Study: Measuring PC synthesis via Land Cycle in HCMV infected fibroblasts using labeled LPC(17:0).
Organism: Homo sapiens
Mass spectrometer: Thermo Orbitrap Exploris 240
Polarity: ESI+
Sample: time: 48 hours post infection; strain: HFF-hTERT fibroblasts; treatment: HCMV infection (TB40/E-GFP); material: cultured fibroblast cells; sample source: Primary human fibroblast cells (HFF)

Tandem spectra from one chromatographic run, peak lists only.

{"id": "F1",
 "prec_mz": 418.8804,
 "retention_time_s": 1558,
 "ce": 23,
 "peakList": [[375.511, 99], [180.956, 94], [103.330, 83], [79.745, 87], [66.186, 84], [65.034, 81], [61.276, 100], [61.162, 74]]}

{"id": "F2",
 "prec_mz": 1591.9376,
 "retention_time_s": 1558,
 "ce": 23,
 "peakList": [[1122.942, 100], [874.543, 98], [873.208, 83], [704.696, 92], [444.450, 85], [178.120, 98], [176.845, 87], [159.242, 92]]}

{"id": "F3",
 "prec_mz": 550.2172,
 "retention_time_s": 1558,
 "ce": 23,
 "peakList": [[503.134, 89], [181.962, 95], [149.076, 93], [145.078, 77], [66.098, 100]]}

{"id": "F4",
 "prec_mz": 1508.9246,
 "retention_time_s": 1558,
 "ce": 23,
 "peakList": [[1363.382, 100], [962.776, 94], [566.923, 71], [487.471, 77], [213.006, 78], [209.141, 79], [202.464, 70]]}

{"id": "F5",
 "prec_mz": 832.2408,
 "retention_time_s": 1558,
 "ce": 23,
 "peakList": [[548.196, 6], [429.089, 18], [415.037, 8], [409.422, 7], [359.030, 11], [355.070, 100], [341.020, 8], [299.062, 30], [283.345, 7], [281.051, 13], [273.869, 7], [266.106, 7], [239.095, 20], [143.973, 7], [120.051, 7], [91.991, 7], [89.089, 6]]}

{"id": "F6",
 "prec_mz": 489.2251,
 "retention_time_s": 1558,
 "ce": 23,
 "peakList": [[489.225, 100], [393.855, 7], [240.264, 7], [208.910, 7], [166.128, 6], [117.035, 6], [102.073, 6], [68.915, 6]]}

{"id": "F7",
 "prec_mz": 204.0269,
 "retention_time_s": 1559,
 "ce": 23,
 "peakList": [[204.027, 100], [167.803, 10], [93.112, 11], [88.978, 13], [71.098, 11], [59.918, 11], [57.056, 10], [56.982, 11], [52.000, 11]]}

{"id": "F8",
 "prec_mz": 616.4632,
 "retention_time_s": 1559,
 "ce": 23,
 "peakList": [[515.233, 86], [493.781, 91], [370.167, 92], [271.721, 79], [175.854, 85], [64.978, 100]]}

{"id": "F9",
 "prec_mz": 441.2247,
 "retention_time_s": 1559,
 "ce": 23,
 "peakList": [[441.225, 100], [317.054, 5], [273.238, 5], [149.141, 5], [62.895, 6], [59.958, 5]]}

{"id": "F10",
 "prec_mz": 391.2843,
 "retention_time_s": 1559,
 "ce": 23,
 "peakList": [[366.067, 98], [306.921, 95], [280.061, 88], [230.219, 100], [208.034, 97], [163.093, 89], [110.101, 87]]}

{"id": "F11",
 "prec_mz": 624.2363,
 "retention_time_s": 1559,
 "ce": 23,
 "peakList": [[209.832, 88], [149.525, 100], [143.897, 75], [136.948, 79], [96.195, 96], [94.189, 78], [91.719, 72], [86.197, 73]]}

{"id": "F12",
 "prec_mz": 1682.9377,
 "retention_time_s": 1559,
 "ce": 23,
 "peakList": [[1415.532, 100], [1144.923, 85], [727.931, 78], [680.188, 86], [414.828, 85], [405.507, 92], [288.542, 82], [255.884, 81], [185.674, 86], [175.560, 81], [163.214, 86]]}

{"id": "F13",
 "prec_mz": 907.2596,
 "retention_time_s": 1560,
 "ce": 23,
 "peakList": [[525.636, 56], [355.571, 60], [355.070, 100], [169.539, 60], [168.491, 66], [137.418, 60], [108.104, 74], [98.329, 57]]}

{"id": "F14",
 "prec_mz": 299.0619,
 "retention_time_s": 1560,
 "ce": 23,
 "peakList": [[299.064, 100], [211.118, 62], [120.901, 67], [113.008, 76]]}

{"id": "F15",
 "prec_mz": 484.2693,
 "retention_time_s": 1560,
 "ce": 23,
 "peakList": [[484.276, 100], [212.116, 28], [190.799, 27], [115.990, 28], [53.993, 24]]}

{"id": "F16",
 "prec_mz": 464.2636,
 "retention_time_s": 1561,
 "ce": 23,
 "peakList": [[382.118, 100], [316.532, 88], [284.420, 84], [284.145, 81], [201.776, 82], [135.474, 88], [132.354, 86], [93.788, 83], [56.533, 90]]}

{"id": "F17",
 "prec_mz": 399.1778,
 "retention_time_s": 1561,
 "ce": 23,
 "peakList": [[399.178, 100], [212.057, 2], [96.967, 2], [69.952, 2]]}

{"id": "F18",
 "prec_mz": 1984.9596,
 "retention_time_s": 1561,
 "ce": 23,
 "peakList": [[1896.451, 81], [1871.595, 86], [1718.720, 78], [876.763, 81], [787.037, 76], [512.367, 100], [422.851, 77], [321.568, 78], [308.320, 79], [299.196, 72], [294.111, 80]]}

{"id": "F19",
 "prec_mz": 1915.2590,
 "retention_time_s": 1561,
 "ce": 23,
 "peakList": [[1280.998, 93], [1197.379, 81], [1165.622, 99], [1161.919, 84], [592.021, 92], [541.926, 91], [487.478, 83], [437.249, 93], [216.621, 79], [213.058, 78], [193.437, 100]]}

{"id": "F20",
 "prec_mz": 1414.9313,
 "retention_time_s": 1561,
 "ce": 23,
 "peakList": [[1357.924, 61], [1284.863, 60], [1283.547, 100], [751.419, 60], [329.175, 60], [320.950, 65], [202.066, 96], [182.989, 66]]}

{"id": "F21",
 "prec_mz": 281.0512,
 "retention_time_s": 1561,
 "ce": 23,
 "peakList": [[281.051, 100], [201.040, 49], [136.844, 48], [88.978, 63]]}

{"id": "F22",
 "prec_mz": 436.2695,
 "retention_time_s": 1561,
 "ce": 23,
 "peakList": [[424.453, 100], [346.240, 100], [300.674, 98], [230.763, 95], [220.111, 85], [164.128, 82], [139.912, 98], [84.884, 90], [53.945, 87], [52.986, 97]]}

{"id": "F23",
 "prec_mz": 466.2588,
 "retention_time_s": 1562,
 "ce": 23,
 "peakList": [[456.504, 96], [357.041, 92], [346.971, 100], [131.111, 85], [120.028, 95], [56.908, 81]]}

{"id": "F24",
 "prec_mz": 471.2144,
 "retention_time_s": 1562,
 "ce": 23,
 "peakList": [[471.214, 100], [427.873, 16], [192.878, 18], [86.928, 16]]}

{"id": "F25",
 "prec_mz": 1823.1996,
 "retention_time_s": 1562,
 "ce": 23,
 "peakList": [[1683.249, 85], [1417.943, 82], [1394.295, 84], [1348.869, 88], [855.764, 81], [700.347, 94], [650.530, 100], [291.806, 76], [207.388, 80]]}

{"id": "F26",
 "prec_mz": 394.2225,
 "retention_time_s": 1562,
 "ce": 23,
 "peakList": [[371.990, 97], [349.456, 100], [190.729, 92], [183.216, 95], [106.779, 86], [70.228, 90], [66.481, 90]]}

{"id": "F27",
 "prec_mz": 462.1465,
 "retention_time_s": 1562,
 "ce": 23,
 "peakList": [[415.427, 91], [288.728, 89], [184.895, 90], [141.820, 92], [107.932, 100], [67.915, 91]]}

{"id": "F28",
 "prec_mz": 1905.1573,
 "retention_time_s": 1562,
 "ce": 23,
 "peakList": [[1889.925, 89], [1514.438, 90], [1017.143, 86], [478.781, 100], [399.730, 88], [340.899, 82], [327.681, 84], [288.689, 78]]}

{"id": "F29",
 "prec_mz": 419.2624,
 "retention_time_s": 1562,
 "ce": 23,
 "peakList": [[402.040, 89], [360.920, 86], [353.046, 90], [215.920, 100], [172.059, 97]]}

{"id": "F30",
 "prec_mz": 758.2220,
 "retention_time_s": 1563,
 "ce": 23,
 "peakList": [[758.222, 12], [635.737, 5], [503.107, 52], [429.089, 58], [415.036, 40], [359.028, 33], [355.070, 39], [341.018, 13], [299.062, 100], [295.104, 7], [281.051, 32], [239.095, 23], [225.044, 7], [221.084, 13], [167.055, 5], [149.045, 11], [109.945, 4], [80.948, 5]]}

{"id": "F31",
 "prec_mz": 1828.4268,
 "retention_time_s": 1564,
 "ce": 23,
 "peakList": [[1620.544, 97], [1418.397, 93], [1132.460, 100], [569.792, 95], [533.784, 92], [194.788, 100]]}

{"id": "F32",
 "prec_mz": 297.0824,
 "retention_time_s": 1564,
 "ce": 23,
 "peakList": [[274.057, 89], [230.925, 98], [110.143, 100], [56.034, 96]]}

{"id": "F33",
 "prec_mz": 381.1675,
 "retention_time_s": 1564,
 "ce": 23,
 "peakList": [[381.167, 100], [280.808, 7], [141.108, 7], [105.944, 6]]}

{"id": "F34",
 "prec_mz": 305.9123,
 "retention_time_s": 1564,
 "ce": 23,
 "peakList": [[217.738, 80], [159.932, 77], [150.348, 100], [106.379, 87], [106.071, 83], [77.189, 79], [54.266, 82], [53.887, 83]]}

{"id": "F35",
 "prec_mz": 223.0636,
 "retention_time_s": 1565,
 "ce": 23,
 "peakList": [[223.064, 100], [197.774, 16], [100.049, 14], [52.078, 14]]}

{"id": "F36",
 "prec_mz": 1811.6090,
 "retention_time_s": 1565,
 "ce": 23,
 "peakList": [[446.313, 100], [361.057, 94], [211.901, 83], [185.088, 87]]}

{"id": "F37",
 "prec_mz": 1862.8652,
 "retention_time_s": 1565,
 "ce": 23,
 "peakList": [[1702.774, 100], [1076.667, 80], [1070.264, 73], [1003.705, 71], [898.209, 76], [375.046, 83], [320.880, 72], [301.086, 71], [294.093, 75], [235.924, 78], [213.336, 75], [180.456, 68]]}

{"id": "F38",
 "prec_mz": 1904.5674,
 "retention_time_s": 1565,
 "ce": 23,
 "peakList": [[1539.885, 81], [1134.048, 82], [983.943, 100], [917.354, 78], [845.366, 93], [383.759, 71], [316.096, 64], [216.457, 74], [204.355, 72]]}

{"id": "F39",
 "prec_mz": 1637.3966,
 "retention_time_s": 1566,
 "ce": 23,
 "peakList": [[1357.571, 97], [1270.743, 92], [1169.178, 92], [290.805, 73], [263.991, 100], [245.694, 92], [218.610, 82], [187.499, 73], [171.796, 79], [165.491, 87]]}

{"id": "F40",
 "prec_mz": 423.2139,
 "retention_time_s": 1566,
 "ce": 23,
 "peakList": [[423.214, 100], [319.868, 9], [90.940, 7], [74.049, 7], [52.973, 7]]}

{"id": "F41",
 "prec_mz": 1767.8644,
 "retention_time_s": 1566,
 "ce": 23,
 "peakList": [[391.111, 53], [338.306, 49], [291.191, 58], [202.089, 100]]}

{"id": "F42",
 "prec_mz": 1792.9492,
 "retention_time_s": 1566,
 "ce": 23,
 "peakList": [[910.931, 98], [910.465, 100], [644.478, 98], [625.610, 92], [524.528, 96], [520.027, 99], [396.430, 87], [366.269, 82], [332.168, 96], [267.977, 94], [203.616, 95], [192.203, 88], [176.258, 88]]}

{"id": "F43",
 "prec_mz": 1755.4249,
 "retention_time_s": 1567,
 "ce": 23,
 "peakList": [[1665.663, 90], [1109.699, 82], [939.878, 80], [887.362, 91], [875.684, 100], [560.784, 88], [303.026, 76], [301.114, 80], [291.322, 78], [263.237, 71], [217.316, 91], [157.295, 80]]}

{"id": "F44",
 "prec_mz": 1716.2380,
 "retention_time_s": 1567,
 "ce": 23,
 "peakList": [[752.063, 90], [711.372, 95], [465.837, 79], [429.424, 78], [405.682, 81], [353.288, 90], [322.188, 83], [305.123, 100], [263.550, 79], [247.102, 95], [242.546, 86], [232.905, 78], [223.678, 77], [195.897, 81], [184.293, 87]]}

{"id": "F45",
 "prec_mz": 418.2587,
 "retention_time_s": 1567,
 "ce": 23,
 "peakList": [[374.942, 100], [264.165, 90], [165.985, 86], [124.004, 95], [121.013, 74]]}

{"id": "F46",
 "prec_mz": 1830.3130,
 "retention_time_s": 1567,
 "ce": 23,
 "peakList": [[1619.344, 83], [947.711, 84], [660.691, 95], [653.974, 84], [610.752, 100], [569.120, 81], [452.613, 79], [319.090, 69], [214.237, 69], [170.498, 71]]}

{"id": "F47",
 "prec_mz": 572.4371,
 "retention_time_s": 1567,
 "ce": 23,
 "peakList": [[514.624, 81], [456.913, 82], [390.482, 87], [387.419, 79], [216.085, 79], [160.882, 100], [114.948, 76], [103.882, 76]]}

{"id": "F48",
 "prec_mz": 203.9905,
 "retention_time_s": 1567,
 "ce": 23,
 "peakList": [[203.990, 100], [93.949, 13]]}

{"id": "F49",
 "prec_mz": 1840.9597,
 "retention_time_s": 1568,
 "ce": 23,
 "peakList": [[1368.781, 94], [490.725, 100], [305.312, 89]]}

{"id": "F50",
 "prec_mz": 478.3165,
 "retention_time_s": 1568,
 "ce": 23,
 "peakList": [[321.772, 88], [235.067, 90], [198.821, 100], [98.864, 79], [97.866, 87], [70.052, 86]]}

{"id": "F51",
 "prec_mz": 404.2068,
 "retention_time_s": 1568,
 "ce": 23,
 "peakList": [[372.399, 100], [306.891, 84], [306.865, 82], [227.937, 81], [152.044, 84], [110.092, 81]]}

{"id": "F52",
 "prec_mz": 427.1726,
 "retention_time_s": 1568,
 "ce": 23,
 "peakList": [[427.172, 100], [339.705, 17], [133.121, 15], [60.892, 15], [58.922, 19]]}

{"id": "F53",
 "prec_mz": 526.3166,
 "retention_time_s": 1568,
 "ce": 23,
 "peakList": [[124.972, 92], [119.160, 96], [88.948, 100], [62.997, 90]]}

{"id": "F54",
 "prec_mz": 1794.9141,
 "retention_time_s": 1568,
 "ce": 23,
 "peakList": [[1014.621, 100], [997.836, 98], [458.165, 83], [357.540, 82], [299.399, 91], [286.245, 82], [235.694, 86], [198.809, 84], [166.780, 85], [160.833, 100]]}

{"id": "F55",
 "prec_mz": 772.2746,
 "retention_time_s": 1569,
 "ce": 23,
 "peakList": [[708.319, 86], [605.357, 82], [526.385, 96], [488.669, 83], [465.758, 81], [328.912, 99], [295.104, 100], [239.095, 99], [131.967, 77]]}

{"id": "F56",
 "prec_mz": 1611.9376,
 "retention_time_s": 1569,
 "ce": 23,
 "peakList": [[1474.151, 88], [1419.589, 96], [591.180, 77], [381.514, 100], [375.229, 81], [211.667, 88], [152.218, 68]]}

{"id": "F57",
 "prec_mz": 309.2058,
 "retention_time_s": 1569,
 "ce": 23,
 "peakList": [[205.024, 100], [192.782, 70], [134.909, 72], [98.589, 66], [93.532, 70], [84.153, 71], [78.790, 67], [54.557, 79], [53.673, 68], [50.747, 80]]}

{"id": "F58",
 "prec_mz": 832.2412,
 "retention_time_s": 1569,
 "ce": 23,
 "peakList": [[563.911, 9], [503.107, 8], [501.857, 8], [442.132, 8], [435.748, 8], [429.089, 22], [415.037, 16], [359.029, 15], [355.070, 100], [299.062, 31], [281.052, 13], [239.096, 12], [221.084, 21]]}

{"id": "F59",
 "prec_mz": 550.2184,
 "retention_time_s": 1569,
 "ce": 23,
 "peakList": [[524.271, 84], [405.540, 92], [156.866, 80], [148.970, 100], [146.590, 80], [91.709, 84], [84.343, 81], [74.829, 75], [65.516, 99]]}

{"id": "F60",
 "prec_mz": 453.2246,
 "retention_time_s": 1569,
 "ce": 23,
 "peakList": [[453.225, 100], [333.912, 36], [145.697, 40], [137.338, 34], [112.363, 39], [83.465, 37], [82.845, 36], [71.250, 34], [68.743, 34], [67.647, 38]]}
